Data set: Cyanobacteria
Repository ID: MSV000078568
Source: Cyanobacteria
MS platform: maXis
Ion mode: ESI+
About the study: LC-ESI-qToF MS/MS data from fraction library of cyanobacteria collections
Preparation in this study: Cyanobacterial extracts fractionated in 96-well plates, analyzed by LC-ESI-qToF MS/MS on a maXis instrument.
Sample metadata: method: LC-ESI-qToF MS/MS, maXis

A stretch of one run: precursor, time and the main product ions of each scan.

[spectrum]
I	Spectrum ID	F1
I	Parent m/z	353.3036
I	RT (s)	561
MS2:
101.0386: 0.09
107.0843: 0.09
121.1024: 0.07
127.1174: 0.09
146.1143: 0.10
147.0830: 0.18
174.1153: 0.08
208.2008: 0.10
218.1059: 0.11
220.9309: 0.08
267.2705: 0.11
272.8240: 0.07
285.2509: 0.07
288.9184: 0.06
295.2775: 0.07
295.7085: 0.08
309.3051: 0.07
313.2865: 0.06
313.3189: 0.08
317.3196: 0.07
331.3021: 0.28
331.7540: 0.10
332.3060: 0.16
333.3116: 0.08
353.3032: 1.00

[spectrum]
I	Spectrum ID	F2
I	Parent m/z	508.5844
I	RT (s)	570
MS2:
146.0948: 0.06
158.9649: 0.07
226.9527: 0.06
238.9078: 0.05
256.2642: 0.06
278.1188: 0.05
288.9161: 0.05
304.9047: 0.06
306.8923: 0.13
345.0248: 0.05
373.2474: 0.05
373.8898: 0.05
410.3276: 0.06
417.1856: 0.06
432.1721: 0.06
439.1439: 0.08
440.8839: 0.06
441.3228: 0.06
465.2572: 0.06
465.8207: 0.07
467.3555: 0.12
468.3887: 0.06
485.3795: 0.05
486.3386: 0.06
490.4292: 0.06
493.8068: 0.06
506.2817: 0.06
508.5780: 1.00

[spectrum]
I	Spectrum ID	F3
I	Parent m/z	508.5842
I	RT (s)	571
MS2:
163.1149: 0.06
174.0235: 0.05
226.9504: 0.05
237.8634: 0.05
239.9184: 0.05
249.1743: 0.05
256.2997: 0.04
270.3215: 0.05
277.2404: 0.04
281.0312: 0.05
288.9214: 0.05
301.1755: 0.06
304.8921: 0.04
306.8938: 0.05
308.8923: 0.06
312.2560: 0.05
369.1604: 0.05
372.1601: 0.05
381.2926: 0.05
419.9145: 0.05
437.1465: 0.05
446.8136: 0.05
450.2237: 0.05
450.9165: 0.07
461.4118: 0.06
465.2718: 0.06
466.2555: 0.06
508.5827: 1.00

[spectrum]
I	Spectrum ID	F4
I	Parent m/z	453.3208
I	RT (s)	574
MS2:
113.1295: 0.07
122.0567: 0.07
174.9484: 0.07
184.8839: 0.08
226.9520: 0.07
259.0338: 0.10
261.0204: 0.07
292.1794: 0.10
295.1945: 0.07
302.1736: 0.07
320.8553: 0.07
352.8018: 0.08
370.7097: 0.07
381.3063: 0.07
382.3031: 0.07
383.2919: 0.07
385.2405: 0.07
390.2002: 0.08
394.3906: 0.07
396.7895: 0.09
410.9362: 0.07
418.2876: 0.07
422.7608: 0.08
425.3224: 0.07
430.7660: 0.07
436.3316: 0.06
451.1054: 0.10
453.3181: 1.00

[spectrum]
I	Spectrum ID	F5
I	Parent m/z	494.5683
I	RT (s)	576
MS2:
158.9609: 0.06
206.0891: 0.07
226.9527: 0.06
242.2837: 0.09
272.8398: 0.04
288.9262: 0.04
290.9119: 0.05
309.9032: 0.05
321.2308: 0.04
370.2500: 0.05
378.8240: 0.04
381.2948: 0.06
382.3093: 0.04
425.1254: 0.04
425.2485: 0.04
492.5477: 0.07
494.5633: 1.00

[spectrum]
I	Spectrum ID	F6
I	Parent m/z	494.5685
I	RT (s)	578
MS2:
109.0290: 0.07
226.9489: 0.16
242.3047: 0.06
270.3113: 0.10
279.2122: 0.05
288.9235: 0.05
294.9430: 0.06
362.9322: 0.04
381.3018: 0.09
430.9115: 0.09
431.3082: 0.06
437.7888: 0.05
449.2356: 0.07
459.3061: 0.06
466.2285: 0.05
494.5671: 1.00

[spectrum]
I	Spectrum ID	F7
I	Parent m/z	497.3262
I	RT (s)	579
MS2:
226.9514: 0.25
362.9237: 0.04
494.5655: 0.59
495.5655: 0.39
497.3225: 1.00

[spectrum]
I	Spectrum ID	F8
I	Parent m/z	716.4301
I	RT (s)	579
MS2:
201.1592: 0.03
226.9536: 0.06
243.9457: 0.03
279.1989: 0.05
296.0815: 0.03
300.0055: 0.03
352.7651: 0.02
362.9190: 0.02
379.9102: 0.03
391.2200: 0.03
400.1714: 0.03
425.2504: 0.03
434.2218: 0.02
442.8582: 0.04
445.8882: 0.03
447.9120: 0.04
461.2361: 0.03
462.2222: 0.03
487.3755: 0.03
505.7808: 0.03
512.8507: 0.03
563.3880: 0.03
583.8657: 0.03
662.4158: 0.03
683.6522: 0.03
686.4681: 0.03
687.4355: 0.03
716.4252: 1.00

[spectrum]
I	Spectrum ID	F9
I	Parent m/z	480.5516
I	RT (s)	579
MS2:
158.9651: 0.08
180.0851: 0.09
208.9538: 0.08
216.1087: 0.10
222.9768: 0.08
409.3207: 0.09
410.3441: 0.09
439.3227: 0.08
443.2780: 0.09
444.2716: 0.11
477.3568: 0.08
478.3835: 0.08
480.5461: 1.00

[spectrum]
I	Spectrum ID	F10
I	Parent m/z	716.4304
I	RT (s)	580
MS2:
158.9680: 0.02
175.1515: 0.02
216.9140: 0.02
226.8960: 0.02
226.9461: 0.06
242.9674: 0.02
291.2112: 0.03
306.8935: 0.04
362.9263: 0.03
381.3017: 0.02
422.0908: 0.02
424.2437: 0.02
430.9139: 0.02
432.2192: 0.02
433.2234: 0.02
434.2148: 0.02
442.8701: 0.02
446.8932: 0.02
459.3018: 0.02
460.2213: 0.03
578.8386: 0.03
596.3295: 0.02
617.2932: 0.02
621.0521: 0.02
660.7570: 0.02
671.1371: 0.02
693.1456: 0.02
716.4248: 1.00

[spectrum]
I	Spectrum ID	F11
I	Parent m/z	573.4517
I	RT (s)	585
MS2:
137.0639: 0.07
174.9805: 0.09
177.1646: 0.06
195.0331: 0.06
209.1265: 0.08
220.9326: 0.09
288.9200: 0.07
357.1714: 0.07
362.9117: 0.06
437.1808: 0.07
472.1228: 0.07
475.2721: 0.06
511.7383: 0.08
541.3435: 0.07
570.3505: 0.07
571.3386: 0.06
573.4470: 1.00

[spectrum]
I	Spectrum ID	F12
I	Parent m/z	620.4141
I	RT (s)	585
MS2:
184.1220: 0.08
193.1227: 0.07
226.9472: 0.06
228.9515: 0.06
242.0781: 0.07
260.8989: 0.06
295.2330: 0.06
361.0486: 0.07
409.2083: 0.07
411.3489: 0.07
439.3605: 0.07
603.4080: 0.05
609.4064: 0.06
617.4443: 0.07
617.9317: 0.08
618.3652: 0.07
618.4258: 0.08
618.5302: 0.05
620.4091: 1.00

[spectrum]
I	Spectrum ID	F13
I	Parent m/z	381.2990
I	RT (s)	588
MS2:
100.0725: 0.04
105.0711: 0.04
135.1203: 0.05
139.1477: 0.04
144.0739: 0.05
145.9433: 0.05
146.9405: 0.04
147.1190: 0.04
159.1231: 0.04
166.9061: 0.03
182.9623: 0.04
184.8922: 0.05
199.0952: 0.04
221.1881: 0.06
247.8718: 0.04
301.2994: 0.04
306.3052: 0.04
313.2093: 0.05
315.2203: 0.04
318.2453: 0.03
322.8599: 0.04
331.2354: 0.03
347.3653: 0.04
349.1072: 0.04
378.6928: 0.03
379.2648: 0.07
379.3445: 0.05
381.2978: 1.00

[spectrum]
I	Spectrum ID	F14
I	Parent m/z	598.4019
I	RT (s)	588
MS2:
158.9675: 0.06
226.9479: 0.05
240.9240: 0.09
274.9152: 0.06
277.1837: 0.08
326.8777: 0.06
362.9339: 0.05
416.8565: 0.06
430.9161: 0.07
496.8146: 0.07
507.2003: 0.06
521.8862: 0.06
529.3707: 0.04
533.3381: 0.06
556.8369: 0.07
566.8867: 0.04
587.9072: 0.06
588.4193: 0.06
590.4531: 0.07
595.3827: 0.06
595.9255: 0.07
596.4270: 0.06
596.5894: 0.06
598.4009: 1.00

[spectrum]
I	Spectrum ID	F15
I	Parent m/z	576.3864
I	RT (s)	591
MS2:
132.9892: 0.08
158.9629: 0.13
195.0751: 0.07
210.1210: 0.09
219.1098: 0.10
226.9555: 0.09
233.1115: 0.10
235.1336: 0.15
256.2650: 0.09
307.9001: 0.09
353.8246: 0.08
442.9229: 0.07
458.3820: 0.09
472.3961: 0.08
507.0450: 0.07
530.0079: 0.09
553.3998: 0.13
565.3940: 0.10
573.4445: 0.06
573.9066: 0.12
574.3923: 0.07
574.4250: 0.09
574.5436: 0.08
576.3891: 1.00

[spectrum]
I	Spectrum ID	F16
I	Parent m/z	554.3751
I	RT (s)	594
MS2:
366.2067: 0.06
367.3311: 0.07
392.7494: 0.05
416.2562: 0.05
422.7909: 0.06
483.3509: 0.05
485.3571: 0.06
496.3499: 0.07
528.9907: 0.05
534.4291: 0.07
543.8705: 0.05
551.4533: 0.05
551.6128: 0.04
552.3837: 0.08
554.3743: 1.00

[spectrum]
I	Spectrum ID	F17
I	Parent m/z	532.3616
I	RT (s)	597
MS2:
166.0946: 0.03
210.1147: 0.03
220.9337: 0.02
226.9486: 0.03
252.8729: 0.02
279.1914: 0.04
287.2407: 0.03
329.2382: 0.02
329.3293: 0.02
336.7643: 0.02
336.8081: 0.03
363.8029: 0.03
377.2303: 0.02
379.0687: 0.03
395.2236: 0.03
457.3373: 0.02
465.2145: 0.14
466.2156: 0.04
496.3180: 0.03
508.8737: 0.02
521.3569: 0.06
521.8732: 0.03
528.6465: 0.03
529.3511: 0.02
529.4075: 0.03
529.8811: 0.04
530.5337: 0.06
532.3568: 1.00

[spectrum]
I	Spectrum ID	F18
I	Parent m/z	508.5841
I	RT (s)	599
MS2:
158.9625: 0.05
228.9603: 0.06
271.3071: 0.06
308.8954: 0.06
362.9341: 0.08
373.2016: 0.08
396.2513: 0.05
408.3829: 0.07
421.2611: 0.08
441.3105: 0.07
442.3397: 0.06
456.3208: 0.07
471.0959: 0.10
481.8461: 0.06
500.3657: 0.05
503.2459: 0.06
505.3018: 0.06
505.5524: 0.06
506.4319: 0.05
506.5329: 0.07
508.5846: 1.00

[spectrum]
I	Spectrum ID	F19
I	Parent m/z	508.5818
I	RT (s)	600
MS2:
209.1149: 0.06
226.9624: 0.07
257.2723: 0.08
257.3011: 0.07
269.8765: 0.06
283.3246: 0.08
304.8894: 0.07
306.8979: 0.06
336.9508: 0.07
357.1411: 0.09
371.1743: 0.06
374.8915: 0.06
441.2982: 0.06
442.8591: 0.08
463.2602: 0.08
472.1096: 0.10
472.2523: 0.10
485.1373: 0.06
495.7465: 0.07
499.3513: 0.07
506.5682: 0.04
508.5807: 1.00

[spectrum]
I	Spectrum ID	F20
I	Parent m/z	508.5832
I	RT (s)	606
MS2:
140.0722: 0.04
153.0539: 0.03
201.1594: 0.04
226.9525: 0.04
240.1466: 0.04
252.9872: 0.03
254.2805: 0.03
269.2918: 0.04
270.3158: 0.04
280.2711: 0.03
301.1963: 0.04
302.1746: 0.03
306.8930: 0.10
308.8784: 0.05
330.2479: 0.04
362.9232: 0.03
374.2024: 0.04
377.2425: 0.03
389.2074: 0.03
396.8146: 0.06
410.4817: 0.03
415.3551: 0.03
435.8301: 0.04
465.3535: 0.03
469.3766: 0.04
474.2878: 0.04
505.5083: 0.04
508.5790: 1.00

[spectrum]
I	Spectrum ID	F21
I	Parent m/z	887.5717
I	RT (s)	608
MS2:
128.1609: 0.05
158.9657: 0.05
226.9517: 0.05
231.1766: 0.05
271.0552: 0.06
283.1943: 0.05
294.9392: 0.06
306.8983: 0.05
329.2432: 0.05
336.9257: 0.05
403.1716: 0.05
469.1827: 0.05
469.3897: 0.05
476.1363: 0.06
478.2841: 0.05
517.2554: 0.05
533.2474: 0.05
550.2855: 0.05
551.2898: 0.05
559.2273: 0.05
591.2738: 0.05
608.2714: 0.07
685.0798: 0.05
827.5414: 0.07
828.5355: 0.09
840.7608: 0.05
884.5460: 0.05
887.5698: 1.00

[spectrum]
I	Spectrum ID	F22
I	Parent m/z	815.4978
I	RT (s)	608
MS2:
158.9829: 0.08
213.0768: 0.06
216.9202: 0.06
226.9520: 0.06
336.9220: 0.08
360.2490: 0.14
361.2494: 0.06
362.9309: 0.10
363.9223: 0.08
420.9473: 0.07
425.0530: 0.06
460.1219: 0.06
478.2377: 0.31
479.2339: 0.09
480.2370: 0.28
498.9073: 0.09
533.2612: 0.07
573.5533: 0.07
608.8770: 0.09
625.3459: 0.06
636.4138: 0.06
638.2377: 0.07
692.1672: 0.07
698.8386: 0.07
813.3447: 0.07
813.3901: 0.07
813.5118: 0.07
815.4930: 1.00

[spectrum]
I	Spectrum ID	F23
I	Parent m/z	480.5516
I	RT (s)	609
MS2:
220.9990: 0.04
226.9483: 0.04
241.0851: 0.04
242.2794: 0.04
286.3108: 0.04
358.2932: 0.04
416.2438: 0.04
437.3331: 0.04
477.7848: 0.05
478.3155: 0.03
480.5484: 1.00

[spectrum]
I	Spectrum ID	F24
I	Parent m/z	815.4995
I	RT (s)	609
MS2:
158.9777: 0.03
178.0824: 0.03
200.9472: 0.03
226.9523: 0.03
279.0993: 0.03
280.0944: 0.04
294.9527: 0.04
337.8557: 0.05
339.2089: 0.03
360.2502: 0.05
361.2503: 0.03
386.1428: 0.03
417.2067: 0.03
430.9201: 0.03
431.9164: 0.03
438.0182: 0.03
469.3463: 0.03
478.2326: 0.11
478.8716: 0.03
479.2379: 0.08
480.2249: 0.12
481.2303: 0.08
498.9025: 0.03
543.1928: 0.03
808.3568: 0.03
812.5554: 0.03
813.1001: 0.03
815.4910: 1.00

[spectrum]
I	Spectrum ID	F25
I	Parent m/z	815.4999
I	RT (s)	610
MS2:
147.1045: 0.02
158.9673: 0.03
195.1049: 0.03
195.1800: 0.03
226.9480: 0.12
277.1371: 0.02
279.1952: 0.02
295.9441: 0.02
311.0009: 0.02
360.2530: 0.05
362.9230: 0.05
446.1650: 0.02
448.8680: 0.02
476.7474: 0.02
478.2333: 0.09
479.2280: 0.05
480.2294: 0.04
487.3660: 0.02
498.9252: 0.02
564.4836: 0.02
687.7319: 0.02
730.4819: 0.02
741.0308: 0.02
750.3245: 0.02
778.6530: 0.02
812.5223: 0.02
813.3453: 0.02
815.4952: 1.00

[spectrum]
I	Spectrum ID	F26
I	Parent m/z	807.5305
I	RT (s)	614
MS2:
158.9636: 0.10
162.9954: 0.09
213.1841: 0.09
226.9523: 0.37
337.8430: 0.08
354.8355: 0.09
362.9536: 0.08
381.2960: 0.09
413.2639: 1.00
414.2681: 0.39
415.2715: 0.11
420.7917: 0.08
430.9142: 0.09
430.9655: 0.08
437.1646: 0.08
442.8646: 0.10
456.2956: 0.08
473.3171: 0.10
495.3010: 0.10
497.3109: 0.14
536.3168: 0.08
597.2294: 0.09
634.9429: 0.08
638.9161: 0.08
702.8809: 0.09
722.4582: 0.09
791.6823: 0.08
807.5357: 0.15

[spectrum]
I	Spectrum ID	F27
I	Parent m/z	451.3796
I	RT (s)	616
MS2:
199.1487: 0.07
200.8649: 0.07
226.9590: 0.07
239.2312: 0.07
360.9236: 0.08
381.2986: 0.16
382.3031: 0.05
383.2956: 0.07
385.8962: 0.07
387.3011: 0.07
404.2868: 0.08
413.2672: 0.26
449.2989: 0.07
449.3707: 0.08
449.4466: 0.07
451.3740: 1.00

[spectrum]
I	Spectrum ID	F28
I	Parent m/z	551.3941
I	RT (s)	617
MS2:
162.9420: 0.08
190.9218: 0.08
192.1144: 0.06
193.0756: 0.17
208.9423: 0.07
215.1035: 0.06
235.0965: 0.09
266.8801: 0.07
306.1365: 0.07
307.1351: 0.07
365.2281: 0.07
379.8716: 0.08
432.3589: 0.06
449.1641: 0.08
451.3668: 0.13
452.3883: 0.07
481.1613: 0.06
482.2003: 0.09
493.3509: 0.26
512.0038: 0.07
533.2284: 0.08
533.3819: 0.10
534.3804: 0.07
548.3517: 0.07
548.4330: 0.10
548.8105: 0.06
549.4728: 0.07
551.3913: 1.00

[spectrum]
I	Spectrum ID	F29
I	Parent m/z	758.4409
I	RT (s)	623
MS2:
157.0989: 0.01
177.1621: 0.01
226.9516: 0.02
236.1937: 0.01
282.9801: 0.01
362.9298: 0.01
392.2173: 0.01
394.8904: 0.01
425.2517: 0.01
430.9096: 0.01
460.2148: 0.01
461.1387: 0.01
488.8825: 0.01
502.2370: 0.04
503.2420: 0.01
504.2416: 0.01
505.6072: 0.01
617.3192: 0.01
662.4393: 0.03
663.4386: 0.01
698.4194: 0.07
699.4113: 0.08
700.4137: 0.06
701.4218: 0.01
738.4620: 0.01
744.6027: 0.01
746.7899: 0.01
758.4368: 1.00

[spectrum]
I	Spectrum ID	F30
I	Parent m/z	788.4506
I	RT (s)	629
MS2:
158.9650: 0.13
175.1489: 0.08
208.0858: 0.11
226.9542: 0.32
227.9526: 0.09
228.9724: 0.14
243.9394: 0.11
273.1296: 0.10
302.9844: 0.09
316.2426: 0.10
319.2226: 0.11
320.8786: 0.09
357.1937: 0.10
362.9683: 0.12
365.1443: 0.11
398.2624: 0.10
401.1155: 0.15
415.2978: 0.09
432.2180: 0.09
489.3635: 0.12
515.8879: 0.10
559.2571: 0.10
590.2837: 0.40
591.2921: 0.32
592.2845: 0.33
593.2820: 0.31
704.8906: 0.09
788.4459: 1.00

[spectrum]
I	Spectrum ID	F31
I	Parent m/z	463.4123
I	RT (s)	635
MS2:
158.9624: 0.36
184.8872: 0.30
226.9527: 0.80
228.9095: 0.41
242.2834: 0.25
244.9605: 0.23
352.7977: 0.23
395.3116: 0.30
425.3402: 0.24
460.7880: 0.25
461.2764: 0.22
461.3766: 0.28
461.4718: 0.24
463.4098: 1.00

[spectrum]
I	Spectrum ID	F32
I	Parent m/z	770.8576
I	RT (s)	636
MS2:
158.9586: 0.17
196.0131: 0.10
208.9514: 0.11
226.9508: 1.00
227.1096: 0.10
228.9549: 0.13
229.1537: 0.08
242.1219: 0.09
294.9370: 0.15
333.2790: 0.08
362.9250: 0.15
366.9502: 0.08
498.9019: 0.24
508.5476: 0.08
509.1941: 0.08
543.3469: 0.10
566.8894: 0.08
587.3494: 0.09
631.4284: 0.08
634.8846: 0.24
638.8168: 0.10
644.3016: 0.09
670.3914: 0.08
702.8669: 0.19
703.0179: 0.08
714.5107: 0.08
725.6569: 0.08
767.1801: 0.08

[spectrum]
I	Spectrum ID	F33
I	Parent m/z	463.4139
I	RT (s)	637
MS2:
158.9818: 0.46
226.9513: 0.70
244.7583: 0.51
270.3155: 0.47
385.2445: 0.46
463.4142: 1.00

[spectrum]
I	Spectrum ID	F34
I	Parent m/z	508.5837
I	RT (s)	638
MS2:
122.9423: 0.03
190.0918: 0.04
221.1347: 0.04
226.9491: 0.13
226.9737: 0.07
227.9613: 0.04
239.2401: 0.04
270.2719: 0.03
284.2864: 0.03
306.8895: 0.09
308.9651: 0.04
330.8948: 0.04
346.7875: 0.04
371.1661: 0.03
381.2881: 0.04
414.7743: 0.04
439.1386: 0.06
441.1345: 0.03
467.8029: 0.04
471.1148: 0.05
485.8207: 0.03
489.3453: 0.04
504.2191: 0.04
505.2744: 0.04
505.3686: 0.05
505.7846: 0.04
506.5688: 0.07
508.5797: 1.00

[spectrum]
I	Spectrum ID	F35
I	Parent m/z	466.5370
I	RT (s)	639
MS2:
135.0487: 0.04
242.2792: 0.04
243.2933: 0.04
270.2407: 0.09
270.3181: 0.05
298.2774: 0.04
329.2355: 0.04
423.1670: 0.04
437.6639: 0.04
463.4125: 0.04
466.5361: 1.00

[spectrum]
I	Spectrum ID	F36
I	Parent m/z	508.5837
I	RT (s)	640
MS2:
95.0890: 0.06
219.0415: 0.05
243.1412: 0.05
256.2963: 0.07
306.8909: 0.06
318.7819: 0.05
325.8029: 0.05
348.8063: 0.06
362.9228: 0.06
369.1639: 0.06
370.8523: 0.06
394.3085: 0.05
430.9901: 0.05
433.1496: 0.07
441.3274: 0.06
443.3090: 0.05
465.1470: 0.05
466.5431: 0.07
489.8304: 0.10
505.3434: 0.04
505.4317: 0.06
506.3572: 0.05
506.5201: 0.07
506.5678: 0.06
508.5795: 1.00

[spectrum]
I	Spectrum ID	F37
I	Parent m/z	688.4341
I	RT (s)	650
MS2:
216.9176: 0.03
226.9530: 0.13
252.8769: 0.04
263.1225: 0.03
337.1966: 0.03
360.9020: 0.03
379.2793: 0.04
380.2800: 0.04
424.2328: 0.03
430.9217: 0.06
434.2285: 0.03
439.5117: 0.03
461.2400: 0.04
488.8105: 0.03
516.7856: 0.04
522.2657: 0.03
522.6168: 0.03
551.7628: 0.03
552.8713: 0.03
553.8779: 0.04
557.7773: 0.05
618.4379: 0.03
619.5161: 0.05
663.8066: 0.03
671.4125: 0.03
685.4370: 0.06
686.4460: 0.10
688.4319: 1.00

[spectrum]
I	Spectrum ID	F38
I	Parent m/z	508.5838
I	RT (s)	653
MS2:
176.0639: 0.09
184.8949: 0.07
226.9560: 0.06
228.9480: 0.08
284.3301: 0.07
289.7827: 0.08
301.1639: 0.09
306.8929: 0.09
325.8133: 0.08
401.2148: 0.07
410.9365: 0.09
414.7662: 0.07
415.7680: 0.07
430.4402: 0.06
441.2916: 0.16
442.2346: 0.08
443.3068: 0.09
505.3488: 0.10
506.3174: 0.06
506.5644: 0.05
508.5808: 1.00

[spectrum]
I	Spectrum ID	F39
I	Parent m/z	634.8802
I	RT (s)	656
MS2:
124.0749: 0.12
158.9634: 0.38
182.9568: 0.09
189.1682: 0.10
211.0983: 0.09
226.9512: 1.00
227.9493: 0.17
230.9400: 0.08
235.1267: 0.11
294.9406: 0.10
296.3416: 0.09
297.9059: 0.10
318.1564: 0.09
362.9254: 0.95
363.9276: 0.17
364.9286: 0.23
376.3264: 0.10
430.8532: 0.09
430.9122: 0.98
494.0943: 0.08
495.4446: 0.12
498.8996: 0.21
535.3600: 0.11
555.4929: 0.09
568.8997: 0.08
579.2668: 0.09
631.4797: 0.09
632.5245: 0.34

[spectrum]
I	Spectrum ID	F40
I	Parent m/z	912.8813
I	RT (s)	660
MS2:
158.9649: 0.12
200.9560: 0.09
226.9523: 0.32
232.9255: 0.07
250.1552: 0.09
362.9339: 0.11
376.1139: 0.08
416.2189: 0.09
420.8975: 0.09
430.3413: 0.10
430.9103: 0.12
430.9898: 0.09
442.2935: 0.08
454.3203: 0.08
494.5656: 1.00
495.5683: 0.46
496.5690: 0.27
523.6019: 0.08
566.8842: 0.08
572.0660: 0.08
583.8798: 0.08
595.2969: 0.08
613.2200: 0.08
615.3461: 0.08
626.8038: 0.09
797.5331: 0.09
847.7740: 0.08
910.5645: 0.13

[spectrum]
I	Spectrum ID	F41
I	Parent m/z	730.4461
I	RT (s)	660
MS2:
158.9645: 0.20
184.8899: 0.10
217.1167: 0.09
226.9528: 0.12
243.9367: 0.07
279.1893: 0.10
325.0170: 0.07
362.9314: 0.13
388.8424: 0.09
406.9048: 0.07
430.9180: 0.19
454.3169: 0.08
463.1023: 0.09
474.2353: 1.00
475.2410: 0.53
476.2338: 0.27
476.3013: 0.07
479.2204: 0.07
494.5534: 0.09
524.8287: 0.09
573.5199: 0.09
592.8181: 0.16
593.8270: 0.08
612.4920: 0.07
664.4775: 0.09
685.4290: 0.07
727.5146: 0.07
730.4412: 0.33

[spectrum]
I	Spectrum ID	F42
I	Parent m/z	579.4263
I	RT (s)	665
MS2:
158.9639: 0.11
205.1990: 0.11
226.9484: 0.21
236.9923: 0.10
243.9375: 0.16
248.0977: 0.10
283.1772: 0.09
283.3245: 0.11
306.8965: 0.10
308.2627: 0.10
316.3275: 0.12
322.3418: 0.11
362.9255: 0.14
443.9571: 0.09
479.5553: 0.10
482.2395: 0.10
492.5565: 0.15
509.2018: 0.10
521.3969: 0.11
541.0144: 0.11
561.4103: 0.11
576.3846: 0.11
576.6168: 0.14
576.8830: 0.13
577.3511: 0.18
577.4424: 0.15
577.5989: 0.12
579.4247: 1.00

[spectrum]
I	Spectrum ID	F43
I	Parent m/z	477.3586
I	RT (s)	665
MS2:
210.0773: 0.43
227.9436: 0.47
243.9395: 0.38
256.3010: 0.43
257.2563: 0.40
271.9698: 0.38
333.3145: 0.39
343.1275: 0.55
350.3246: 0.40
474.3014: 0.41
474.4304: 0.40
475.3247: 1.00
475.7969: 0.47

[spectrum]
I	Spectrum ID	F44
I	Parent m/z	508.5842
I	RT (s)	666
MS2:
158.9657: 0.07
166.0947: 0.04
180.0824: 0.03
195.0635: 0.04
216.9199: 0.03
226.9531: 0.10
242.9147: 0.03
256.3027: 0.03
270.2424: 0.06
293.1401: 0.04
299.2785: 0.05
320.8070: 0.03
348.3381: 0.03
358.7678: 0.03
362.9279: 0.05
371.1749: 0.03
381.2886: 0.03
414.7667: 0.03
438.1553: 0.03
439.1503: 0.05
441.2964: 0.08
470.3251: 0.03
489.7995: 0.05
492.5211: 0.03
505.3914: 0.06
506.4173: 0.21
506.5686: 0.07
508.5809: 1.00

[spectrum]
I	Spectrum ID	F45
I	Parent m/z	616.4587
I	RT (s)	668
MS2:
158.1197: 0.10
158.9649: 0.06
163.1527: 0.06
216.9315: 0.06
226.9490: 0.23
228.9752: 0.07
252.8728: 0.10
263.1376: 0.07
279.1966: 0.11
280.1995: 0.11
281.2076: 0.06
339.2729: 0.06
360.2505: 0.81
361.2558: 0.12
362.2579: 0.06
378.2633: 0.08
421.3303: 0.07
466.7835: 0.07
491.3376: 0.07
498.9040: 0.06
501.3766: 0.06
540.3753: 0.06
566.8981: 0.06
613.4426: 0.10
613.4744: 0.08
614.3704: 0.06
614.5050: 0.06
616.4531: 1.00

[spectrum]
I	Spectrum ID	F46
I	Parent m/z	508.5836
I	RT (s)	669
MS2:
97.1043: 0.09
177.1140: 0.07
215.7926: 0.07
226.9576: 0.10
256.2763: 0.08
256.3032: 0.06
268.2830: 0.07
284.2933: 0.11
293.2081: 0.06
306.8924: 0.05
318.7923: 0.05
326.3058: 0.05
362.9453: 0.07
430.9112: 0.06
439.1596: 0.06
441.2912: 0.05
442.3059: 0.06
471.7979: 0.06
472.2476: 0.06
489.8124: 0.05
492.5428: 0.05
505.3060: 0.05
505.3475: 0.04
506.4189: 0.05
506.5457: 0.08
508.5769: 1.00

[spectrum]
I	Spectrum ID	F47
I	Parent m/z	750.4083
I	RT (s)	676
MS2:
158.9702: 0.08
216.9176: 0.07
225.0985: 0.07
226.9473: 0.21
227.9563: 0.08
352.8073: 0.08
387.0437: 0.08
397.3547: 0.08
430.9168: 0.10
465.4059: 0.07
474.9478: 0.09
494.5636: 0.18
495.5706: 0.10
617.4633: 0.08
632.4144: 0.07
670.5515: 0.09
685.4143: 0.09
694.3557: 0.11
709.3816: 1.00
710.3782: 0.58
711.3840: 0.71
712.3787: 0.36
713.3879: 0.11
719.8731: 0.07
746.8519: 0.12
747.4999: 0.11
747.8492: 0.17
748.8652: 0.11

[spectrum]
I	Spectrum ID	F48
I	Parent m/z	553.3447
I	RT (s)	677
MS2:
362.9450: 0.04
441.2131: 0.16
442.2252: 0.08
497.2778: 1.00
498.2791: 0.39
499.2827: 0.05
550.6254: 0.14
551.3464: 0.04
551.4002: 0.05
551.4329: 0.06
551.5910: 0.06
551.6352: 0.05

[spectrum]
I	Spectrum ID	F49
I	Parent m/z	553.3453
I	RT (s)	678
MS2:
441.2105: 0.07
497.2787: 1.00
498.2823: 0.37
499.2879: 0.06
515.2812: 0.05
550.6309: 0.08
551.6360: 0.11

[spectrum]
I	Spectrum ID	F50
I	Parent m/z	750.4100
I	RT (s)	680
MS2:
158.9617: 0.06
226.9495: 0.04
693.3451: 0.06
694.3578: 0.05
709.3795: 1.00
710.3815: 0.39
711.3812: 0.40
712.3826: 0.23
747.8348: 0.04

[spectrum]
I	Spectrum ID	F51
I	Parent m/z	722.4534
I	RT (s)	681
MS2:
128.9572: 0.06
131.0472: 0.06
137.1336: 0.05
148.0935: 0.05
148.9813: 0.06
160.9661: 0.05
174.9512: 0.06
175.9635: 0.09
226.9505: 0.18
301.1680: 0.05
430.9014: 0.07
444.2261: 0.17
445.2267: 0.16
446.2189: 0.21
447.2231: 0.09
447.8652: 0.06
447.9036: 0.09
466.5555: 0.05
470.8212: 0.05
494.5633: 0.05
515.9155: 0.07
574.4769: 0.05
651.8436: 0.05
670.3168: 0.06
685.4352: 0.09
719.4961: 0.08
719.8174: 0.11
722.4530: 1.00
